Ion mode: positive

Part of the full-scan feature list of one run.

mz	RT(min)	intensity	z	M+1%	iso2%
125.972	15.55	1.4e1	-	-	-
102.507	15.55	1.3e1	-	-	-
624.631	15.56	4.6e1	-	-	-
142.992	15.56	3.7e1	-	-	-
537.514	15.56	3.0e1	-	-	-
496.490	15.56	2.8e1	-	-	-
103.956	15.56	2.4e1	-	-	-
527.535	15.56	2.0e1	-	-	-
608.609	15.57	5.2e1	-	-	-
646.618	15.57	3.7e1	-	-	-
649.640	15.57	2.5e1	-	-	-
541.557	15.57	1.9e1	-	-	-
927.226	15.57	1.7e1	-	-	-
689.669	15.57	1.5e1	-	-	-
341.913	15.57	1.2e1	-	-	-
622.613	15.58	5.1e1	-	-	-
245.879	15.58	4.4e1	-	-	-
660.648	15.58	3.6e1	-	-	-
523.500	15.58	3.0e1	-	-	-
561.512	15.58	2.4e1	-	-	-
468.440	15.58	1.9e1	-	-	-
715.194	15.58	1.6e1	-	-	-
185.981	15.58	1.2e1	-	-	-
147.963	15.58	1.1e1	-	-	-
247.880	15.58	8.1e0	-	-	-
577.546	15.58	2.7e1	-	-	-
684.633	15.58	2.3e1	-	-	-
556.570	15.58	2.3e1	-	-	-
730.722	15.58	1.1e1	-	-	-
639.167	15.58	1.0e1	-	-	-
534.503	15.59	4.4e1	-	-	-
603.559	15.59	3.1e1	-	-	-
466.435	15.59	2.1e1	-	-	-
494.814	15.59	2.0e1	-	-	-
156.992	15.59	1.7e1	-	-	-
495.455	15.59	1.6e1	-	-	-
641.579	15.59	1.6e1	-	-	-
667.702	15.59	1.6e1	-	-	-
244.885	15.59	1.6e1	-	-	-
574.532	15.60	4.7e1	-	-	-
648.635	15.60	4.5e1	-	-	-
407.333	15.60	3.6e1	-	-	-
688.670	15.60	3.1e1	-	-	-
313.260	15.60	2.9e1	-	-	-
639.645	15.60	2.1e1	-	-	-
599.546	15.60	1.7e1	-	-	-
500.519	15.60	1.1e1	-	-	-
472.477	15.60	1.0e1	-	-	-
628.578	15.61	3.4e1	-	-	-
514.530	15.61	1.7e1	-	-	-
615.561	15.61	1.5e1	-	-	-
519.472	15.61	1.4e1	-	-	-
430.423	15.61	8.2e0	-	-	-
644.600	15.62	2.7e1	-	-	-
494.469	15.62	2.4e1	-	-	-
256.910	15.62	2.1e1	-	-	-
113.966	15.62	1.8e1	-	-	-
643.588	15.62	1.7e1	-	-	-
520.486	15.63	3.9e1	-	-	-
114.017	15.63	2.0e1	-	-	-
284.912	15.64	4.6e1	-	-	-
560.521	15.64	3.9e1	-	-	-
142.989	15.64	3.6e1	-	-	-
542.554	15.64	3.5e1	-	-	-
630.588	15.64	3.4e1	-	-	-
518.476	15.64	2.4e1	-	-	-
492.445	15.64	1.9e1	-	-	-
717.690	15.64	1.3e1	-	-	-
105.958	15.64	7.1e0	-	-	-
607.593	15.64	3.8e1	-	-	-
595.585	15.64	3.5e1	-	-	-
532.476	15.64	2.9e1	-	-	-
635.630	15.64	2.6e1	-	-	-
558.496	15.64	2.4e1	-	-	-
670.609	15.64	1.9e1	-	-	-
438.400	15.64	1.0e1	-	-	-
636.645	15.65	4.2e1	-	-	-
553.547	15.65	3.9e1	-	-	-
484.399	15.65	2.5e1	-	-	-
136.021	15.65	2.0e1	-	-	-
618.592	15.66	4.8e1	-	-	-
579.555	15.66	3.6e1	-	-	-
537.518	15.66	3.6e1	-	-	-
546.492	15.66	3.5e1	-	-	-
626.658	15.66	1.6e1	-	-	-
513.523	15.66	1.3e1	-	-	-
510.494	15.67	4.9e1	-	-	-
551.533	15.67	3.2e1	-	-	-
692.685	15.67	3.1e1	-	-	-
652.681	15.67	2.7e1	-	-	-
633.606	15.67	2.6e1	-	-	-
704.693	15.67	2.2e1	-	-	-
185.988	15.67	1.3e1	-	-	-
482.465	15.68	2.7e1	-	-	-
480.451	15.68	2.4e1	-	-	-
645.619	15.68	1.8e1	-	-	-
556.460	15.68	1.8e1	-	-	-
609.619	15.69	4.1e1	-	-	-
581.570	15.69	3.2e1	-	-	-
549.517	15.69	2.9e1	-	-	-
